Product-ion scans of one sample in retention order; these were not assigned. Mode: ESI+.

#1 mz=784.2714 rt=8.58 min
strong (>30%): 122.098
medium (5-30%): 123.099 124.089 300.159 318.187 346.166 502.247 726.490
weak (<5%): 107.073 254.153 255.151 273.145 282.148 319.174 442.211 554.336 614.361

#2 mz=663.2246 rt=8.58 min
strong (>30%): 225.077 383.141 439.203 495.265 496.269 551.328 552.337 661.467
medium (5-30%): 103.860 207.064 226.082 311.287 327.082 369.878 384.145 440.202 474.111 489.325 497.266 550.331 553.334 607.388

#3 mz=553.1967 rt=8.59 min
strong (>30%): 122.094 129.989 145.962 174.132 175.205 199.102 232.947 299.361 303.955 380.386 451.239 509.386 520.320 526.302 534.930 550.425 550.628 551.325 551.378 551.455 551.624 551.679

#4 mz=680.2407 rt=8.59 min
strong (>30%): 383.140 439.202 495.264 496.265 519.366 551.330 552.330 607.386 608.392 663.454 677.479
medium (5-30%): 182.044 226.943 246.145 384.139 421.974 440.200 553.326 609.402 664.450 678.488 678.730

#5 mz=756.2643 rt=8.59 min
strong (>30%): 95.069 320.145 321.157 685.439 686.440 688.447 711.379 712.377 713.389
medium (5-30%): 135.006 173.069 200.075 274.144 275.209 333.950 418.046 472.274 526.942 695.340 696.513 697.335 753.646

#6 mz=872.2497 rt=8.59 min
strong (>30%): 158.961 211.124 212.124 215.086 220.795 226.954 268.968 285.153 308.167 317.187 326.177 362.205 362.922 372.179 390.174 428.281 449.895 464.260 664.444 792.558 813.523 813.580

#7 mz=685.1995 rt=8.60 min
strong (>30%): 216.141 552.337

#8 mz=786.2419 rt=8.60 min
strong (>30%): 122.096
medium (5-30%): 107.073 123.098 254.153 272.166 273.156 282.147 300.158 319.171 328.151 346.164 347.172 439.212 442.216 554.330 614.368 726.491 728.525
weak (<5%): 318.174 495.260 554.361 727.508

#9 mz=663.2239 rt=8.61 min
strong (>30%): 383.143 439.206 440.204 495.266 551.327
medium (5-30%): 177.897 179.069 225.076 251.057 264.793 312.294 327.077 384.139 495.074 496.272 497.284 552.328 553.331 607.389 608.395 660.493 661.460

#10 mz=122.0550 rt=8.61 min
strong (>30%): 106.066 107.074
medium (5-30%): 108.078

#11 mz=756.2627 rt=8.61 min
strong (>30%): 173.133 226.950 256.139 274.139 471.194 473.272 685.431 686.436 687.443 696.518 711.373 713.394
medium (5-30%): 158.974 219.136 275.149 360.140 412.857 472.243 584.398 695.345 696.322 712.384

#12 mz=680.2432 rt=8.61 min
strong (>30%): 439.205 495.264 496.266 551.325 552.340 607.392
medium (5-30%): 251.042 259.983 268.860 327.077 383.142 384.142 391.123 440.207 497.258 519.353 519.359 520.379 553.329 608.393 663.455 677.474

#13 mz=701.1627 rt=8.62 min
strong (>30%): 158.965 219.145 226.953 274.144 320.149 321.150 338.156 416.173 417.192 528.328 640.467
medium (5-30%): 114.043 117.069 131.930 152.961 184.895 257.161 302.136 303.143 416.214 588.353 699.009

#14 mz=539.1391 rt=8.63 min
strong (>30%): 441.218 497.274
medium (5-30%): 97.012 129.989 134.999 147.069 149.048 184.887 193.004 267.006 286.980 287.132 291.893 465.224 497.214 497.360 498.226 498.283 499.284 500.312 537.326 537.390

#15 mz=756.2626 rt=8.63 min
strong (>30%): 228.136 256.136 685.439 686.436 711.371 712.373
medium (5-30%): 161.065 171.090 219.136 246.147 320.145 321.152 419.837 472.258 472.292 500.846 551.328 584.377 644.391 687.444 696.522 712.415

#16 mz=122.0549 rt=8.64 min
strong (>30%): 106.067 107.073
medium (5-30%): 108.073 120.089

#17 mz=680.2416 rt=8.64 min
strong (>30%): 383.137 439.202 495.264 496.271 551.325 607.389
medium (5-30%): 292.716 308.118 313.303 335.216 384.135 440.206 497.272 519.360 552.324 553.326 608.400 663.439 664.459 677.448 677.508 678.443

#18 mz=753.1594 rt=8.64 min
strong (>30%): 685.435 686.434 709.381 711.370
medium (5-30%): 243.939 246.150 256.125 264.158 274.145 302.138 320.153 332.155 425.266 472.266 648.218 687.427 710.381 712.388 713.377 717.471 722.063 750.463

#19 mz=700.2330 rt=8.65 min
strong (>30%): 173.064 228.139 246.145 256.133 274.144 284.127 302.138 320.148 321.156 528.334 640.449 641.454
medium (5-30%): 150.090 158.962 187.067 226.948 275.143 311.299 376.212 416.208 529.317 588.351

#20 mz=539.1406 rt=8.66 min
strong (>30%): 147.084 158.967 225.776 243.138 250.180 263.089 285.024 287.105 288.232 361.023 490.751 497.273 537.388
medium (5-30%): 216.923 237.133 265.955 283.055 327.185 346.968 366.219 416.057 537.475

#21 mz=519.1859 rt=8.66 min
strong (>30%): 407.238 408.244 517.374
medium (5-30%): 161.799 172.102 175.012 184.982 273.023 277.110 295.111 296.114 301.080 321.176 383.742 385.182 389.369 398.732 409.243 417.190 441.060 453.197 458.014

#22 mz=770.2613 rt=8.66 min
strong (>30%): 108.080
medium (5-30%): 109.078 111.097 129.984 180.842 188.859 220.053 226.950 294.237 299.208 345.216 362.918 388.247 389.255 477.317 519.365 685.428 686.437 687.429 688.721 705.484 756.975

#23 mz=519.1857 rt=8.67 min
strong (>30%): 407.241
medium (5-30%): 107.969 162.912 171.059 182.054 205.873 249.947 253.100 270.242 270.311 277.103 278.102 295.110 296.152 332.086 353.990 379.252 408.248 411.313 456.746 464.302 517.362

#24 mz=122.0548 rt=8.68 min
strong (>30%): 106.067 107.075 108.074 120.082
medium (5-30%): 102.105

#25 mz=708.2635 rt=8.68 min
strong (>30%): 150.063 153.032 159.074 265.966 299.208 371.177 384.167 406.287 439.197 440.205 495.267 496.267 524.367 551.323 551.378 607.382 608.375 608.405 663.455 705.431 705.522 706.470

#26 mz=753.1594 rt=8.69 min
strong (>30%): 320.147 532.290 583.335 685.433 686.441 709.373 710.385 711.380 712.388
medium (5-30%): 103.054 173.055 197.977 246.153 275.134 368.829 585.394 663.478 693.341 695.342 696.384 696.528 703.461

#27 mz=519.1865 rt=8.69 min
strong (>30%): 407.239 408.243
medium (5-30%): 152.140 193.101 295.112 313.205 338.134 409.242 412.962 497.449 517.379 517.503
weak (<5%): 96.894 122.104 151.968 224.880 264.819 271.907 286.027 286.172 294.944 507.380

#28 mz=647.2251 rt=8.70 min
strong (>30%): 535.322 536.336
medium (5-30%): 118.999 121.013 122.010 139.003 173.009 175.063 244.064 293.057 305.142 332.851 375.197 423.208 424.191 429.265 466.341 495.343 503.545 517.354 603.381 644.432

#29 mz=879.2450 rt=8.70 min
strong (>30%): 217.104
medium (5-30%): 218.107 219.108 226.951 471.101 473.098 519.343
weak (<5%): 158.016

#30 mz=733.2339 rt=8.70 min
strong (>30%): 175.954 198.992 279.086 297.102 321.747 336.142 336.843 390.863 402.255 449.211 509.230 561.336 621.353 621.432 645.475 673.464 674.435 687.440 688.444 689.458 730.472 731.625

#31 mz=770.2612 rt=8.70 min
strong (>30%): 108.081 332.180 345.209 640.456 685.421
medium (5-30%): 109.079 110.084 129.996 158.963 226.953 303.205 315.102 321.141 396.895 407.219 438.293 519.370 545.327 685.474 700.467 702.406 733.467

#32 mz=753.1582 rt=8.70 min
strong (>30%): 228.134 685.436 686.432 687.439 696.511 709.378 710.382 711.369 712.383 749.519
medium (5-30%): 229.147 249.108 315.060 360.153 472.275 584.401 606.803 669.429 671.026 686.509 693.352 713.386

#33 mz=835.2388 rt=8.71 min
strong (>30%): 173.078
medium (5-30%): 95.985 130.161 147.079 158.116 171.151 172.115 174.083 175.081 175.123 201.013 226.957 533.278 700.487 720.448 721.465 750.741 800.966 831.589 832.583 832.621 833.537

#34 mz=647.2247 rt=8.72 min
strong (>30%): 423.197 517.311 535.318
medium (5-30%): 135.000 137.007 152.981 153.000 184.885 189.128 259.171 270.985 281.935 322.765 338.009 405.203 471.975 536.326 561.409 575.163 643.458 644.954 645.489

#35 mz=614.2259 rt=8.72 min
strong (>30%): 390.192 502.314 503.326
medium (5-30%): 154.061 200.965 255.223 284.148 312.131 316.115 334.118 335.113 355.080 356.330 358.174 372.178 545.699 556.773 558.387 611.344 611.415 611.930 612.389

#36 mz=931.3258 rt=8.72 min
strong (>30%): 177.101 241.078 249.114 259.098 264.081 271.127 277.110 287.087 296.015 300.121 305.097 320.867 323.108 811.598 927.695 928.676 929.670
medium (5-30%): 221.084 235.096 264.725 814.547 872.604

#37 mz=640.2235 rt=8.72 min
strong (>30%): 96.061 104.975 116.058 119.001 121.016 137.008 152.993 170.090 174.134 177.096 181.046 219.254 225.038 283.267 390.280 429.253 439.206 548.916 581.711 619.503 630.459 637.419

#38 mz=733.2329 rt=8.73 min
strong (>30%): 161.098 226.950 449.211 450.229 488.258 561.333 669.411 673.452 674.470 688.450 689.453
medium (5-30%): 195.069 205.082 208.005 282.948 402.245 403.228 432.918 439.214 443.295 495.287 603.356

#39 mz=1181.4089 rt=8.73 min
strong (>30%): 519.360 520.367
medium (5-30%): 129.982 158.966 217.941 226.956 430.896 437.872 469.936 472.927 513.314 517.602 519.184 597.212 674.474 679.108 685.439 686.437 737.169 912.337 982.649 1005.705

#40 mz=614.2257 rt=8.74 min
strong (>30%): 390.188 502.309
medium (5-30%): 217.111 255.112 272.971 290.908 339.996 348.021 372.171 373.184 391.196 400.352 428.233 503.311 504.318 589.331 591.042 593.260 597.490 611.406 611.924 612.418

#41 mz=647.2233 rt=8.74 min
strong (>30%): 424.191 535.322 536.324 537.317 548.045 603.409 645.484
medium (5-30%): 122.010 137.005 138.027 139.100 152.922 154.004 161.056 270.982 282.280 283.297 323.349 336.935 338.233 518.314 591.628

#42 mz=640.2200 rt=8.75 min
strong (>30%): 122.997 135.011 137.014 138.989 152.999 172.115 178.216 184.882 226.957 242.843 246.811 252.879 253.069 283.258 284.263 311.295 322.144 461.237 488.149 553.290 637.503 638.200

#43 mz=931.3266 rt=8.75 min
strong (>30%): 213.087 221.079 241.088 259.094 279.122 288.098 300.170 305.104 323.112 686.431 759.493 870.708 871.631 928.681 929.685
medium (5-30%): 112.020 231.955 290.178 317.024 398.749 626.812 869.633

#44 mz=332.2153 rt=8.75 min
strong (>30%): 129.989 158.064 240.270
medium (5-30%): 189.147 241.021 277.094 301.098 301.157 329.664

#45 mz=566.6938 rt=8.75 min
strong (>30%): 158.961 184.890 208.187 216.949 218.915 226.947 327.122 371.241 447.226 489.351 532.359 533.333 563.366 564.375
medium (5-30%): 155.068 228.960 262.947 282.280 283.290 382.305 417.252 563.864

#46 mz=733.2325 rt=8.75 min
strong (>30%): 180.182 243.944 265.959 298.108 449.165 450.220 561.336 562.336 603.345 621.365 643.323 644.955 673.466 675.452 687.438 729.497 730.517 731.475
medium (5-30%): 256.959 334.666 341.270 607.363

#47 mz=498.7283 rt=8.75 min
strong (>30%): 109.062 136.009 158.971 172.126 184.888 226.950 227.024 268.025 273.162 295.102 296.033 372.265 375.861
medium (5-30%): 107.084 153.060 260.124 278.135 320.984 352.091 360.313 372.231 401.791

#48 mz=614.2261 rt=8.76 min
strong (>30%): 390.191 502.313
medium (5-30%): 124.043 150.063 158.959 226.954 239.801 241.208 256.235 283.260 316.110 328.974 334.122 334.164 391.193 501.876 503.320 505.320 529.434 559.382 611.397 612.419

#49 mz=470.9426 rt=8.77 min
strong (>30%): 116.052 172.115
medium (5-30%): 105.905 128.139 129.989 132.992 147.127 152.944 156.076 163.039 164.080 173.119 174.008 174.109 208.071 279.900 311.299 319.129 319.204 333.222 350.099 469.329

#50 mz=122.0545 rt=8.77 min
strong (>30%): 106.065 107.072
medium (5-30%): 108.074 109.882 120.083

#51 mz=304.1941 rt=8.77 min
strong (>30%): 137.123 212.237
medium (5-30%): 108.910 210.805 213.241 247.061 248.110 285.136 287.162 288.270 290.308

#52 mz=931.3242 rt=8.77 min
strong (>30%): 135.006 158.968 226.952 232.109 241.088 242.905 259.103 267.192 277.107 305.097 306.099 323.108 362.157 371.218 379.082 647.378 758.538 811.612 871.613 872.637 874.859 929.679

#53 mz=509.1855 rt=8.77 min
strong (>30%): 97.102 98.917 107.971 135.006 172.110 172.136 217.166 219.956 227.124 293.282 303.129 305.170 329.075 397.224 398.229 406.235 439.227 443.790 469.333 506.339 507.331 507.460

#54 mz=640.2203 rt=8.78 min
strong (>30%): 100.078 129.986 137.006 155.066 171.013 173.882 226.957 227.208 235.063 251.299 252.892 269.248 283.263 301.053 310.306 349.173 391.303 498.120 614.007 637.405 638.406 638.485

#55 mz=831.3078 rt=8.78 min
strong (>30%): 158.968 199.082 267.078 276.121 277.153 281.051 310.853 349.240 351.035 391.233 392.293 421.148 522.942 607.336 613.450 719.456 720.474 765.501 827.573 828.615 829.525 829.576

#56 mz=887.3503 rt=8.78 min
strong (>30%): 158.971 162.123 173.080 226.953 227.181 228.130 229.180 243.949 265.965 269.131 286.158 294.938 328.913 335.241 363.995 397.236 533.267 547.891 663.397 775.529 792.002 885.667

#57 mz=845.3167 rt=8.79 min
strong (>30%): 233.080 279.086 280.090 297.094 561.343 673.463 785.588 842.644
medium (5-30%): 207.105 208.104 226.955 235.098 251.090 298.100 427.239 449.214 618.403 674.466 730.543 733.483 786.588 843.647

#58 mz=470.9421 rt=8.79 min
strong (>30%): 116.054 172.117 173.119
medium (5-30%): 105.964 117.060 118.048 128.143 158.097 160.173 168.138 184.880 197.971 268.029 284.028 320.760 329.191 371.214 432.807 441.307 467.051 469.316 469.388

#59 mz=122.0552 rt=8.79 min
strong (>30%): 106.066 107.074
medium (5-30%): 105.956 105.991 106.120 108.068 108.083

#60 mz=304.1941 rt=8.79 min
strong (>30%): 212.241
medium (5-30%): 190.024 200.026 212.766 219.988 223.872 261.143 272.113 301.164

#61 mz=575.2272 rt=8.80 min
strong (>30%): 217.169 330.221 351.177 352.177 371.160 463.303 573.529
medium (5-30%): 144.054 147.111 175.949 251.122 331.187 336.168 349.180 352.797 374.808 379.931 437.178 439.148 464.311 546.435 573.285

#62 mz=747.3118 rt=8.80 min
strong (>30%): 123.092 150.049 382.052 409.189 410.183 507.268 508.242 523.325 524.308 580.551 604.409 633.429 635.461 654.640 679.451 681.668 689.522 709.382 709.451 710.382 745.552 745.657

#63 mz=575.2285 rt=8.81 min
strong (>30%): 351.169 463.300 464.300
medium (5-30%): 114.094 124.090 128.956 129.994 135.001 240.051 271.189 278.089 288.030 334.182 352.203 371.162 381.259 406.653 460.429 463.218 465.295 530.616 573.531

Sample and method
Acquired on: maXis
Method: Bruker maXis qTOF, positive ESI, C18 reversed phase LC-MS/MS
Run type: standard
Material: natural product library compound MLS001158468
Title: NIH Natural Products Library
